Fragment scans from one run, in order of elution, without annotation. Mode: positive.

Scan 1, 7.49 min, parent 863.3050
m/e|norm. int.
116.0680|0.03
144.1056|0.06
175.9374|0.04
203.0242|0.04
242.2846|0.78
243.2878|0.14
244.2909|0.04
357.1425|0.04
428.7317|0.03
483.3347|0.03
494.1546|0.03
515.1155|0.03
520.0134|0.04
622.0283|1.00
622.1170|0.05
622.3823|0.04
623.0305|0.17
624.0302|0.04
680.1310|0.04
684.9611|0.04
692.9078|0.03
765.9572|0.03

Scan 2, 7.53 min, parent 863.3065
m/e|norm. int.
114.1060|0.06
172.0435|0.06
226.9510|0.06
242.2846|0.47
243.2878|0.14
249.1229|0.07
283.8672|0.06
366.9465|0.07
371.1639|0.09
371.2200|0.06
389.1694|0.06
394.7620|0.07
468.6667|0.06
545.0222|0.06
592.7587|0.07
621.2469|0.06
622.0301|1.00
623.0358|0.17
630.1729|0.06
691.2760|0.05
766.9863|0.06
835.4111|0.08

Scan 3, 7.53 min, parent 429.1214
m/e|norm. int.
115.0807|0.14
130.0875|0.19
132.8832|0.15
150.0869|0.12
156.1328|0.09
166.1319|0.15
172.1072|0.15
193.0490|0.11
225.0460|0.09
238.8516|0.10
272.9811|0.13
311.2906|0.10
345.2586|0.10
368.3228|0.11
369.1258|0.10
370.8716|0.12
371.1595|1.00
372.1630|0.12
373.1637|0.11
426.3558|0.14
427.1294|0.23
427.3594|0.44

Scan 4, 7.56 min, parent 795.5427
m/e|norm. int.
133.0944|0.04
151.9852|0.04
181.9497|0.04
200.9729|0.05
205.0801|0.05
221.1369|0.04
228.1325|0.04
254.1399|0.04
371.1655|0.04
372.1667|0.05
374.7329|0.04
423.0375|0.04
461.2041|0.04
473.9449|0.04
483.1205|0.05
502.2478|0.05
515.3817|0.05
530.2998|0.06
598.7900|0.05
703.2601|0.04
793.5140|0.04
795.5396|1.00

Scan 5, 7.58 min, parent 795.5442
m/e|norm. int.
117.0854|0.08
128.9529|0.09
130.9881|0.07
164.0070|0.07
170.0883|0.08
172.1165|0.08
218.0612|0.08
228.9379|0.07
302.9749|0.13
371.1621|0.08
377.0956|0.08
408.0403|0.08
509.1815|0.08
575.1674|0.07
579.9640|0.07
605.1013|0.07
613.2362|0.07
629.7189|0.07
718.9726|0.07
728.6852|0.08
737.0104|0.07
795.5410|1.00

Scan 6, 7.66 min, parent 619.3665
m/e|norm. int.
233.1886|0.13
247.9320|0.06
277.2135|0.08
289.9406|0.06
329.9556|0.07
331.9525|0.10
333.9472|0.09
351.9581|0.07
393.9715|0.19
395.9688|0.07
413.9739|0.19
415.9723|0.10
433.9729|0.06
455.9872|0.19
475.9918|0.19
477.9876|0.35
478.9704|0.07
540.0048|1.00
541.0081|0.10
558.0145|0.38
603.4055|0.06
619.3673|0.12

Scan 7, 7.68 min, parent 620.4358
m/e|norm. int.
133.0860|0.13
168.0039|0.11
233.1917|0.12
277.2157|0.16
289.9437|0.11
290.9246|0.09
291.9404|0.09
331.9492|0.12
333.9453|0.10
351.9618|0.11
353.9554|0.08
393.9703|0.31
395.9660|0.07
413.9778|0.17
415.9743|0.10
455.9854|0.29
457.9850|0.09
475.9933|0.26
477.9895|0.44
540.0059|1.00
541.0066|0.14
558.0164|0.30

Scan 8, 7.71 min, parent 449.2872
m/e|norm. int.
79.8819|0.06
86.0959|0.07
89.0612|0.08
90.9566|0.07
119.0843|0.12
120.1009|0.06
129.0771|0.07
130.0818|0.07
135.0113|0.06
135.0807|0.08
144.0387|0.07
163.1501|0.06
168.1339|0.07
171.0413|0.06
214.9842|0.06
276.8515|0.06
332.2085|0.06
333.3073|0.07
337.1578|0.07
352.8633|0.06
447.2812|0.10
449.2862|1.00

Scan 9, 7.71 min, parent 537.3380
m/e|norm. int.
97.9904|0.09
119.0900|0.09
134.9998|0.08
138.9106|0.09
164.9298|0.09
172.9625|0.10
183.0883|0.09
186.9577|0.09
199.1004|0.13
200.0580|0.09
202.0876|0.09
218.1906|0.09
288.0794|0.09
316.8640|0.09
361.3246|0.09
365.2044|0.12
368.3071|0.09
371.1575|0.10
395.2795|0.10
447.1349|0.09
535.2645|0.08
537.3385|1.00

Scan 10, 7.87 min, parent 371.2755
m/e|norm. int.
109.0998|0.06
112.1103|0.07
144.9324|0.08
156.0807|0.07
165.0115|0.06
166.9888|0.06
184.0930|0.06
203.1459|0.07
216.9240|0.06
248.9974|0.08
273.1355|0.06
273.1815|0.06
279.2307|0.07
283.2725|0.07
285.0004|0.06
309.1339|0.06
311.2871|0.07
324.3247|0.13
325.3242|0.06
337.0122|0.06
369.4282|0.06
371.2769|1.00

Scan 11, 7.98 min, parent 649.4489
m/e|norm. int.
170.0726|0.01
177.1140|0.02
198.8816|0.01
233.0498|0.01
272.9353|0.01
337.0167|0.01
337.0960|0.02
338.8648|0.01
344.2139|0.01
386.9253|0.01
421.2482|0.01
451.3651|0.01
460.2852|0.02
500.9742|0.01
569.2656|0.01
579.2207|0.03
579.3270|0.01
597.2350|0.01
635.2836|0.02
646.4804|0.01
647.3945|0.01
649.4487|1.00

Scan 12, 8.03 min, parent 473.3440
m/e|norm. int.
97.0755|0.03
117.0015|0.04
119.0883|0.04
120.0878|0.04
146.0954|0.05
164.9298|0.06
194.1165|0.04
194.7710|0.04
197.0105|0.03
218.9312|0.04
233.0741|0.03
263.1327|0.04
299.7170|0.03
387.4026|0.04
399.7860|0.03
405.2460|0.03
406.1469|0.04
417.2105|0.04
425.3260|0.04
445.3962|0.04
470.3778|0.05
473.3423|1.00

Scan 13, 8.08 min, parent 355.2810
m/e|norm. int.
80.9515|0.08
109.0811|0.08
123.1195|0.09
145.8817|0.07
148.0893|0.09
160.9283|0.08
199.1509|0.07
214.9958|0.07
221.0630|0.09
228.1745|0.08
230.1433|0.08
231.1389|0.09
251.0626|0.07
256.2581|0.07
299.1461|0.07
310.2183|0.07
312.9870|0.07
313.2895|0.07
344.0407|0.07
352.3050|0.08
353.2571|0.07
355.2797|1.00

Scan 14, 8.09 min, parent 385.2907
m/e|norm. int.
86.0978|0.08
121.0693|0.06
123.1283|0.10
132.9107|0.10
144.0841|0.08
186.9143|0.09
190.0775|0.07
197.1306|0.09
202.0933|0.09
215.1241|0.07
219.0107|0.07
246.9626|0.08
324.3403|0.10
327.1627|0.09
332.1397|0.07
341.1935|0.06
341.2529|0.06
352.0029|0.08
364.2781|0.07
383.1145|0.08
383.3130|0.09
385.2910|1.00

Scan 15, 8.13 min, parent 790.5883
m/e|norm. int.
87.0467|0.12
89.0621|0.28
119.0835|0.04
131.0705|0.07
132.0997|0.04
133.0863|1.00
134.0904|0.06
175.0934|0.09
177.1116|0.43
178.1125|0.06
189.0948|0.04
194.9983|0.04
221.1377|0.27
265.1646|0.06
327.1983|0.09
397.2526|0.05
415.2584|0.06
547.3309|0.05
591.3561|0.36
592.3586|0.16
593.3691|0.04
790.5875|0.46

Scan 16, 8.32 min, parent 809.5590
m/e|norm. int.
89.0612|0.03
120.9848|0.03
133.0860|0.08
149.0982|0.03
162.0195|0.03
163.1120|0.03
177.1114|0.03
219.1695|0.03
236.9137|0.03
314.2402|0.03
332.2302|0.03
342.8654|0.02
481.0906|0.03
526.9720|0.03
548.2802|0.03
592.3586|0.03
611.3214|0.03
624.9237|0.03
706.8227|0.03
782.8291|0.03
807.0355|0.03
809.5583|1.00

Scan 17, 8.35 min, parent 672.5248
m/e|norm. int.
89.0608|0.21
131.0691|0.07
132.0778|0.07
133.0856|1.00
134.0945|0.12
177.1128|0.33
178.1174|0.09
179.0093|0.07
202.0422|0.07
221.1370|0.23
239.1422|0.07
265.1702|0.13
275.9616|0.07
283.1689|0.10
327.2024|0.07
345.1403|0.07
371.2292|0.13
415.2617|0.07
459.2752|0.77
460.2792|0.30
597.2401|0.12
672.5253|0.28

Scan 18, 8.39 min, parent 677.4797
m/e|norm. int.
106.9696|0.06
133.0964|0.05
149.0637|0.07
163.1577|0.06
171.1035|0.06
207.1320|0.06
212.0040|0.06
219.1706|0.08
243.1194|0.05
267.1171|0.12
268.1270|0.06
300.8056|0.08
321.1282|0.06
323.1830|0.14
324.1903|0.12
433.1836|0.07
449.2687|0.06
456.1733|0.06
471.1402|0.07
495.2640|0.06
619.3654|0.05
677.4789|1.00

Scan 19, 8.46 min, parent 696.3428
m/e|norm. int.
295.1284|0.03
337.0222|0.20
338.0189|0.05
393.0824|0.23
394.0926|0.04
469.1129|0.05
524.4673|0.04
525.1785|0.31
526.1856|0.07
527.1829|0.05
581.2404|1.00
582.2451|0.36
583.2453|0.07
583.3051|0.03
636.2408|0.04
637.3043|0.57
638.3058|0.29
639.3146|0.08
659.2873|0.79
660.2843|0.13
677.2935|0.04
693.3159|0.04

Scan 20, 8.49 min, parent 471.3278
m/e|norm. int.
109.0999|0.08
135.1177|0.10
140.0679|0.10
140.9068|0.07
141.1665|0.09
176.0271|0.07
184.9221|0.08
194.9735|0.08
203.1460|0.08
217.1935|0.07
219.0932|0.08
230.1578|0.08
241.1955|0.09
242.8562|0.09
320.9182|0.08
346.0719|0.08
422.4340|0.15
423.4404|0.25
424.4422|0.11
426.3478|0.08
469.3683|0.12
471.3273|1.00

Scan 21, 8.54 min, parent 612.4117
m/e|norm. int.
117.0919|0.12
155.0195|0.05
175.1328|0.06
186.1188|0.05
208.9039|0.06
233.1767|0.05
282.2792|0.10
299.3042|0.06
309.3250|0.07
310.3093|0.06
313.1987|0.06
331.2070|0.06
363.1747|0.05
389.2456|0.08
392.3365|0.05
553.2794|0.05
555.3878|0.05
605.6782|0.06
609.3431|0.07
609.9568|0.05
610.3381|0.08
612.4103|1.00

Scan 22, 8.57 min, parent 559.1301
m/e|norm. int.
58.0267|0.08
156.1378|0.08
162.1310|0.08
165.0907|0.09
225.0530|0.10
226.0454|0.12
227.0408|0.14
229.9316|0.08
287.0098|0.10
299.0568|0.09
300.0630|0.15
301.0620|0.15
301.2106|1.00
302.2100|0.12
303.0579|0.12
303.2185|0.08
355.0694|0.11
356.0679|0.09
357.0663|0.17
359.0804|0.08
439.3423|0.11
559.1310|0.34

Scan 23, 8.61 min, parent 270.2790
m/e|norm. int.
79.0545|0.08
83.0904|0.12
88.0773|0.09
90.9528|0.09
93.0695|0.08
105.0417|0.08
106.0690|0.10
142.9549|0.08
148.0903|0.07
162.1026|0.07
170.0937|0.09
171.0881|0.08
184.1743|0.08
186.1082|0.09
200.1962|0.08
211.0069|0.07
211.0705|0.08
226.0956|0.09
227.0801|0.08
230.1444|0.09
244.9583|0.07
270.2787|1.00

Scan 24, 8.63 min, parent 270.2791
m/e|norm. int.
83.0487|0.10
98.9611|0.10
99.1016|0.11
111.9337|0.10
116.9715|0.15
136.9588|0.10
137.0286|0.11
144.1415|0.13
146.0980|0.09
146.9547|0.11
153.9350|0.13
162.9117|0.09
167.0918|0.10
175.1003|0.10
182.1028|0.11
189.1133|0.13
221.1313|0.09
226.2483|0.18
227.2509|0.19
230.1391|0.11
243.1570|0.10
270.2803|1.00

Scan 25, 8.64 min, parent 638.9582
m/e|norm. int.
95.0862|0.24
101.1364|0.22
117.0927|1.00
175.1298|0.50
184.8870|0.26
213.1144|0.22
233.1728|0.49
242.8507|0.30
310.3117|0.36
313.1965|0.34
339.0923|0.22
371.2357|0.25
469.1072|0.22
505.3355|0.27
534.2723|0.21
563.3715|0.28
581.2446|0.73
582.2431|0.49
635.4732|0.27
637.3027|0.26
637.3248|0.28
637.3849|0.37

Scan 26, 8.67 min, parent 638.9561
m/e|norm. int.
115.0748|0.25
117.0900|0.37
165.0309|1.00
165.0986|0.28
175.1304|0.34
175.1527|0.28
241.0710|0.29
297.1255|0.30
328.9633|0.25
353.1878|0.92
354.2149|0.25
389.2484|0.30
405.7352|0.26
504.4340|0.26
515.3148|0.26
519.3978|0.24
520.2091|0.28
525.2130|0.32
564.3760|0.28
581.2578|0.47
582.2817|0.31
637.3408|0.52

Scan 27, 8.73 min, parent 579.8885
m/e|norm. int.
87.0472|1.00
109.1022|0.28
117.0904|0.29
138.9061|0.46
149.0954|0.30
197.1182|0.29
203.1294|0.44
223.1286|0.27
272.7028|0.27
282.2773|0.29
359.2101|0.37
381.2982|0.43
382.2917|0.36
399.2468|0.32
417.2505|0.48
475.2908|0.31
533.3398|0.54
558.9651|0.31
559.3651|0.51
559.8688|0.45
573.3444|0.28
576.5704|0.28

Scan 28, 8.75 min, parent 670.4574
m/e|norm. int.
117.0940|0.09
166.0903|0.03
174.9928|0.03
175.1345|0.04
176.0647|0.03
196.8636|0.03
215.1484|0.02
227.1796|0.02
233.1709|0.03
291.2203|0.03
313.1945|0.04
389.2503|0.03
429.2826|0.05
496.1295|0.03
531.3508|0.03
545.3677|0.04
563.3776|0.03
564.3683|0.03
609.8810|0.03
622.0319|0.03
622.0862|0.04
670.4565|1.00

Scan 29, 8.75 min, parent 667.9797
m/e|norm. int.
81.0306|0.30
87.0430|0.17
115.0777|0.30
117.0922|0.65
175.0340|0.17
175.1332|0.54
184.8872|0.22
215.1440|0.17
233.1723|0.20
272.1683|0.17
291.2165|0.24
313.2029|0.24
331.2066|0.20
448.3242|0.17
487.3200|0.35
488.3318|0.17
505.3258|0.20
545.3744|0.27
561.3636|0.19
603.4099|0.27
622.0286|1.00
623.0333|0.31

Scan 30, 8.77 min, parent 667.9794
m/e|norm. int.
87.0489|0.29
101.0967|0.39
115.0785|0.41
117.0945|0.71
175.1310|0.60
186.1224|0.48
215.1426|0.32
233.1730|0.47
255.1545|0.29
291.2119|0.69
311.2990|0.37
311.9448|0.28
389.2475|0.37
390.2543|0.30
415.2562|0.33
429.2812|0.38
447.2882|0.51
503.3178|0.29
540.0004|0.31
621.4119|0.42
622.0330|1.00
623.0374|0.38

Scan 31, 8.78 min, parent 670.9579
m/e|norm. int.
89.0616|0.04
91.0385|0.04
117.0901|0.06
118.0960|0.06
133.0874|0.08
134.0206|0.04
140.0732|0.05
166.0865|0.05
175.1348|0.06
217.0245|0.04
255.1572|0.05
284.8171|0.07
311.3727|0.04
332.2116|0.04
389.2471|0.08
390.2657|0.04
415.2629|0.06
482.9609|0.05
622.4378|0.04
623.0228|0.05
669.4549|0.10
670.9592|1.00

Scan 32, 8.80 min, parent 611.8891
m/e|norm. int.
87.0458|0.20
145.0871|0.07
197.1117|0.07
203.1310|0.10
205.0779|0.05
261.1700|0.16
305.0174|0.05
310.3057|0.07
359.1996|0.07
360.2233|0.05
451.1769|0.06
455.2397|0.05
457.2864|0.08
475.2899|0.12
487.3216|0.07
533.3296|0.06
588.3870|0.20
588.8837|0.16
589.3821|0.10
609.3376|0.15
610.3402|0.07
611.8882|1.00

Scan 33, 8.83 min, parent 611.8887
m/e|norm. int.
87.0462|0.19
98.0981|0.11
100.1135|0.13
113.0618|0.13
158.9652|0.10
266.9944|0.11
280.1858|0.10
281.2928|0.14
282.2090|0.11
299.3015|0.10
309.3246|0.15
310.3116|0.16
371.1949|0.10
442.3257|0.12
507.3943|0.10
534.3254|0.12
565.8856|0.10
588.3869|0.33
589.3810|0.19
609.3427|0.33
610.3447|0.14
611.8933|1.00

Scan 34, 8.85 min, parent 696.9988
m/e|norm. int.
77.8730|0.15
87.0449|0.19
99.0811|0.15
117.0910|0.69
175.1338|1.00
219.1775|0.18
233.1752|0.34
235.1855|0.16
252.2014|0.16
273.1623|0.16
371.2404|0.36
387.2430|0.16
388.2438|0.22
447.2956|0.21
509.4522|0.19
523.4716|0.33
524.4759|0.15
525.5504|0.14
545.3671|0.16
563.3774|0.18
661.4359|0.14
694.4476|0.17

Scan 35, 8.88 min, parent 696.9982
m/e|norm. int.
99.0818|0.15
115.0758|0.40
117.0911|1.00
157.1188|0.16
175.1366|0.21
233.1748|0.31
234.1804|0.12
255.1591|0.24
291.2186|0.20
299.2637|0.14
311.2903|0.18
313.1952|0.31
371.2383|0.18
389.2460|0.25
447.2964|0.33
505.3365|0.21
523.4703|0.21
603.4198|0.14
621.4168|0.16
693.4561|0.18
694.4582|0.14
695.0926|0.13

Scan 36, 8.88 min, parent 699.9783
m/e|norm. int.
87.0486|0.03
97.0679|0.04
117.0930|0.18
175.1358|0.07
194.9991|0.04
206.1379|0.03
213.1405|0.03
233.1763|0.03
240.0332|0.04
255.1546|0.05
311.2982|0.09
312.2970|0.05
313.1977|0.04
331.2105|0.04
371.2314|0.03
389.2484|0.03
447.2940|0.04
505.3289|0.03
564.3635|0.05
679.4608|0.03
698.4681|0.22
699.9788|1.00

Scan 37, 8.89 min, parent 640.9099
m/e|norm. int.
87.0459|0.13
120.8452|0.05
155.0668|0.04
177.1068|0.05
261.1723|0.06
310.3087|0.04
341.1898|0.09
475.2824|0.04
487.3206|0.05
573.3608|0.08
581.2928|0.04
588.8826|0.07
591.3685|0.04
592.3705|0.04
596.3802|0.04
599.8665|0.04
616.9694|0.04
617.4073|0.20
617.9050|0.17
618.0215|0.05
618.4068|0.14
640.9088|1.00

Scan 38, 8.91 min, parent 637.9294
m/e|norm. int.
69.9311|0.38
87.0461|1.00
117.0899|0.56
191.1895|0.40
200.1175|0.42
203.1272|0.61
218.0883|0.47
311.2877|0.59
326.3473|0.39
329.2404|0.45
337.0237|0.63
341.1895|0.42
351.2440|0.40
359.2049|0.38
409.2586|0.39
475.2811|0.80
533.3228|0.44
583.2489|0.44
590.6199|0.37
617.4053|0.44
635.3963|0.44
635.4583|0.40

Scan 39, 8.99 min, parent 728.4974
m/e|norm. int.
87.0429|0.02
100.0816|0.02
117.0917|0.13
175.1340|0.08
186.1273|0.04
203.1265|0.03
228.8150|0.02
233.1780|0.03
255.1555|0.03
284.8198|0.03
291.2204|0.03
313.1958|0.03
331.2062|0.04
366.2050|0.02
389.2484|0.07
429.2808|0.02
505.3380|0.03
669.4409|0.02
685.4299|0.02
686.5239|0.03
720.8177|0.02
728.4974|1.00

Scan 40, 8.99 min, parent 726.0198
m/e|norm. int.
99.0784|0.32
115.0751|0.46
117.0924|1.00
118.0934|0.55
157.1056|0.51
157.1241|0.40
160.1453|0.36
175.1338|0.85
186.1222|0.55
215.1451|0.54
233.1747|0.88
313.1985|0.65
332.2273|0.31
371.2401|0.64
389.2461|0.28
429.2749|0.28
447.2932|0.73
463.6673|0.33
487.3250|0.28
505.3346|0.32
563.3724|0.60
677.4369|0.28

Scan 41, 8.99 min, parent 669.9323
m/e|norm. int.
69.0925|0.03
87.0466|0.07
95.0882|0.03
145.0863|0.05
262.1780|0.03
371.2503|0.03
400.2336|0.04
417.2428|0.05
475.2935|0.04
533.3305|0.03
591.3840|0.03
622.0317|0.08
623.4276|0.03
625.3923|0.03
631.4022|0.05
646.4263|0.14
646.9246|0.17
647.4255|0.08
647.9265|0.03
650.4141|0.03
668.0020|0.03
669.9312|1.00

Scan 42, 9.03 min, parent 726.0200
m/e|norm. int.
87.0450|0.28
108.0866|0.30
117.0913|0.86
118.0938|0.25
157.1001|0.51
175.1323|1.00
186.1194|0.25
204.1563|0.26
233.1736|0.42
256.1569|0.25
311.1861|0.28
313.1954|0.30
342.7729|0.28
351.2544|0.25
371.2380|0.30
389.2501|0.54
394.9644|0.25
447.2965|0.49
505.3335|0.33
561.3471|0.35
587.4049|0.34
669.4482|0.25

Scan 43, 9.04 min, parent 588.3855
m/e|norm. int.
87.0487|0.10
123.9218|0.13
148.9351|0.11
149.0953|0.09
157.1255|0.13
189.1554|0.10
190.0998|0.12
239.9871|0.10
247.2004|0.12
270.9982|0.11
284.8219|0.12
313.1990|0.11
331.9412|0.11
342.2150|0.12
371.2312|0.10
473.1498|0.10
527.3614|0.10
558.0122|0.15
565.3813|0.37
565.4506|0.10
586.4847|0.12
588.3879|1.00

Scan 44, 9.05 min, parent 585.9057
m/e|norm. int.
91.0535|0.57
97.0620|0.48
132.9912|0.54
145.9684|0.49
151.1119|0.48
190.9807|0.48
219.1229|0.57
275.3286|0.62
282.8104|0.52
285.1084|0.50
318.2782|0.50
331.8362|0.51
372.0103|0.54
391.1414|0.51
418.8130|0.57
429.2868|0.57
451.3826|0.62
530.8458|0.52
541.5112|0.50
565.8980|0.48
582.8638|1.00
583.9166|0.59

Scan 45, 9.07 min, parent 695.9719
m/e|norm. int.
87.0463|1.00
88.0491|0.25
145.0870|0.26
175.1323|0.45
200.1213|0.35
203.1262|0.45
233.1664|0.26
261.1665|0.28
285.0076|0.39
299.0603|0.20
341.1904|0.20
350.2557|0.20
355.0676|0.65
359.0324|0.27
371.1039|0.22
429.0844|0.21
524.4811|0.25
646.4264|0.39
649.3992|0.20
652.9462|0.26
675.4442|0.60
675.9512|0.23

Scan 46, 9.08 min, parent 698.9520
m/e|norm. int.
87.0457|0.19
203.1292|0.13
223.0649|0.09
225.0437|0.10
281.0499|0.05
285.0107|0.18
299.0604|0.17
300.0601|0.13
301.0547|0.09
355.0686|0.19
356.0686|0.08
357.0713|0.05
359.0254|0.20
359.1960|0.07
371.0974|0.09
417.2411|0.05
457.2723|0.06
533.3287|0.06
591.3719|0.07
675.4476|0.15
675.9512|0.08
698.9509|1.00

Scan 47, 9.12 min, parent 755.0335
m/e|norm. int.
87.0276|0.18
99.0823|0.24
108.0842|0.28
115.0756|0.27
117.0903|1.00
157.1034|0.24
157.1201|0.31
175.1319|0.92
186.1205|0.51
233.1735|0.59
244.1608|0.32
284.8099|0.23
291.2111|0.31
313.1962|0.23
389.2448|0.27
487.3153|0.17
545.3574|0.17
546.3706|0.28
563.3799|0.19
661.4479|0.20
679.4513|0.18
737.4905|0.21

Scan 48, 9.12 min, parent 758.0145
m/e|norm. int.
117.0913|0.13
122.1063|0.03
133.1095|0.03
157.0989|0.03
175.1317|0.13
215.1429|0.03
225.0414|0.04
233.1703|0.10
239.0900|0.04
244.1670|0.05
292.2123|0.04
300.0608|0.04
359.0236|0.06
389.2441|0.05
487.3199|0.04
505.3278|0.04
563.3713|0.03
603.4070|0.04
679.4557|0.04
755.9831|0.03
756.4993|0.12
758.0144|1.00

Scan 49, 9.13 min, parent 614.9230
m/e|norm. int.
99.0816|0.59
115.0758|0.54
124.0891|0.46
157.1216|1.00
175.1317|0.49
177.1197|0.45
179.1786|0.44
184.8839|0.74
203.1250|0.44
233.0760|0.46
256.1581|0.54
257.1358|0.45
261.1648|0.48
313.1929|0.46
313.2316|0.44
371.2372|0.50
429.2816|0.48
450.9745|0.53
475.2849|0.74
594.9020|0.65
596.3619|0.45
603.5684|0.56

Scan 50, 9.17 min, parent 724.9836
m/e|norm. int.
87.0446|1.00
99.0786|0.16
106.1292|0.15
117.0905|0.27
145.0852|0.52
175.1287|0.30
200.1214|0.23
203.1258|0.60
233.1723|0.18
255.1522|0.30
261.1637|0.46
262.1657|0.22
291.2114|0.18
319.2040|0.21
349.2556|0.17
359.2021|0.29
417.2386|0.35
545.3531|0.17
675.9409|0.16
686.4080|0.16
704.4570|0.53
704.9675|0.21

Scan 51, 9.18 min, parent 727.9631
m/e|norm. int.
87.0436|0.14
118.1080|0.03
140.9075|0.03
145.0854|0.06
200.1174|0.04
203.1254|0.08
229.1356|0.05
261.1645|0.04
319.2252|0.05
341.1874|0.04
399.2312|0.04
417.2352|0.03
457.2734|0.03
591.3704|0.04
698.4422|0.03
704.4638|0.09
704.9587|0.09
705.4555|0.04
705.9664|0.03
706.4498|0.04
726.1554|0.04
727.9630|1.00

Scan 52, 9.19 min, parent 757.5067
m/e|norm. int.
87.0457|0.15
115.0751|0.15
117.0905|0.24
157.1063|0.20
165.9303|0.17
175.1306|0.17
177.1213|0.15
184.0749|0.17
185.1526|0.19
215.1393|0.15
267.0007|0.15
271.2598|0.14
311.1715|0.15
340.7668|0.16
355.0662|0.17
398.9555|0.15
430.0946|0.15
490.8271|0.15
568.4963|0.15
588.3657|0.14
727.9672|0.49
757.5057|1.00

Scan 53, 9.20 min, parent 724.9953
m/e|norm. int.
87.0459|1.00
89.0520|0.09
115.0772|0.19
117.0914|0.28
118.0944|0.13
175.1331|0.09
200.1196|0.15
203.1276|0.47
233.1721|0.10
261.1651|0.10
319.2172|0.15
341.1954|0.10
417.2425|0.13
418.2509|0.12
457.2807|0.08
475.2903|0.16
533.3344|0.14
573.3751|0.11
591.3779|0.12
704.4660|0.20
704.9664|0.24
705.4794|0.13

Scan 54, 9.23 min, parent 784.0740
m/e|norm. int.
97.0695|0.24
99.0815|0.32
109.8673|0.22
115.0794|0.29
117.0927|1.00
157.1095|0.26
175.1358|0.69
186.1264|0.58
233.1776|1.00
244.1759|0.27
250.2111|0.23
262.1968|0.24
264.1802|0.21
291.2202|0.46
372.2532|0.28
389.2563|0.33
447.2988|0.36
505.3428|0.21
563.3740|0.29
679.4695|0.22
680.4672|0.22
764.5303|0.24

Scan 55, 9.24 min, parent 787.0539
m/e|norm. int.
87.0458|0.05
117.0964|0.18
175.1343|0.12
176.1406|0.05
186.1245|0.04
215.1470|0.04
233.1787|0.23
234.1818|0.05
284.8177|0.05
313.2030|0.09
371.2481|0.07
389.2558|0.04
390.2518|0.05
446.7187|0.04
447.2976|0.09
454.9665|0.04
469.3297|0.05
487.3313|0.05
759.9912|0.04
778.1619|0.05
785.5445|0.08
787.0555|1.00

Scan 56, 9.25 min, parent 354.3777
m/e|norm. int.
80.9528|0.02
86.0642|0.02
86.0992|0.02
88.0777|0.05
88.1141|0.02
102.0945|0.05
116.1091|0.02
158.1570|0.07
159.1179|0.02
172.1749|0.04
186.1905|0.03
237.1810|0.02
242.3028|0.02
255.7153|0.02
261.8424|0.02
273.8140|0.02
284.2980|0.50
285.3027|0.10
286.3053|0.03
339.3135|0.02
352.3075|0.02
354.3777|1.00

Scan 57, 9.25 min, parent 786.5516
m/e|norm. int.
87.0559|0.03
101.0999|0.03
117.0948|0.12
117.1174|0.03
118.0925|0.05
175.1368|0.03
175.1843|0.03
186.1271|0.07
233.1782|0.06
252.1957|0.02
255.1597|0.06
389.2508|0.07
427.4513|0.03
445.2863|0.02
447.2905|0.03
505.3368|0.03
539.5593|0.03
562.3928|0.03
564.4835|0.02
661.4527|0.03
737.5128|0.03
786.5510|1.00

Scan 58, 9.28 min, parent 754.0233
m/e|norm. int.
87.0467|1.00
88.0497|0.26
117.0917|0.37
175.1347|0.17
200.1241|0.45
203.1304|0.81
204.1344|0.17
233.1775|0.26
260.1389|0.17
261.1700|0.46
342.1964|0.15
359.2037|0.27
360.2080|0.16
401.2388|0.17
417.2471|0.25
429.2914|0.23
475.2856|0.22
515.3278|0.18
592.3795|0.15
707.4641|0.24
733.4965|0.23
734.0043|0.20

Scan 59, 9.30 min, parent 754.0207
m/e|norm. int.
87.0465|1.00
115.0775|0.12
117.0919|0.28
145.0872|0.12
157.1252|0.22
200.1212|0.22
203.1295|0.73
233.1714|0.10
261.1734|0.20
319.2117|0.18
342.7666|0.12
359.2057|0.13
417.2465|0.20
429.2853|0.11
515.3130|0.10
531.3083|0.12
707.4606|0.11
733.4986|0.32
733.9956|0.26
734.5169|0.12
747.4817|0.13
750.5192|0.11

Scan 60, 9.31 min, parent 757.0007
m/e|norm. int.
87.0462|0.14
88.0487|0.03
117.0921|0.05
118.0955|0.03
145.0878|0.05
146.0898|0.04
157.1228|0.03
175.1306|0.04
176.0658|0.04
200.1239|0.09
203.1310|0.07
204.1354|0.04
229.1437|0.05
261.1667|0.06
341.1946|0.05
359.2023|0.05
417.2462|0.10
475.2802|0.05
649.4137|0.06
733.4955|0.18
734.0081|0.09
757.0006|1.00

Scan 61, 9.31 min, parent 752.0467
m/e|norm. int.
84.9534|0.11
87.0464|1.00
117.0924|0.23
145.0863|0.21
159.1370|0.14
175.1340|0.24
200.1210|0.24
203.1297|0.47
233.1779|0.29
255.1594|0.11
261.1715|0.11
319.2134|0.10
337.8227|0.11
341.1949|0.22
378.2547|0.10
417.2471|0.18
475.2940|0.13
591.3835|0.19
592.3680|0.11
675.4335|0.12
689.4498|0.10
707.4636|0.11

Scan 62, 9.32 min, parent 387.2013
m/e|norm. int.
80.9470|0.08
150.0520|0.09
168.8943|0.14
199.0688|0.08
209.8265|0.08
218.9188|0.09
219.0336|0.08
223.1778|0.10
223.2609|0.10
227.0912|0.09
263.1742|0.10
276.8073|0.08
283.1489|0.12
299.1493|0.11
324.3350|0.08
341.1948|0.25
342.2068|0.10
352.7379|0.08
355.1165|0.08
385.2595|0.17
385.2971|0.09
387.2022|1.00

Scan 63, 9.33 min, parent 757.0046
m/e|norm. int.
87.0463|0.24
101.0954|0.04
115.0756|0.05
138.9097|0.04
171.1054|0.04
184.8863|0.06
200.1199|0.04
203.1270|0.13
261.1746|0.05
265.1842|0.04
359.2027|0.07
399.2450|0.05
458.2896|0.05
475.2912|0.05
487.3210|0.05
618.5862|0.05
693.8736|0.04
704.9878|0.04
707.4597|0.05
733.4960|0.04
734.0024|0.09
756.9993|1.00

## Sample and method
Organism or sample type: Staphylococcus aureus
Mass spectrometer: maxis
Preparation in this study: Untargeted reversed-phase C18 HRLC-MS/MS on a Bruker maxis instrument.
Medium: RPMI
Study: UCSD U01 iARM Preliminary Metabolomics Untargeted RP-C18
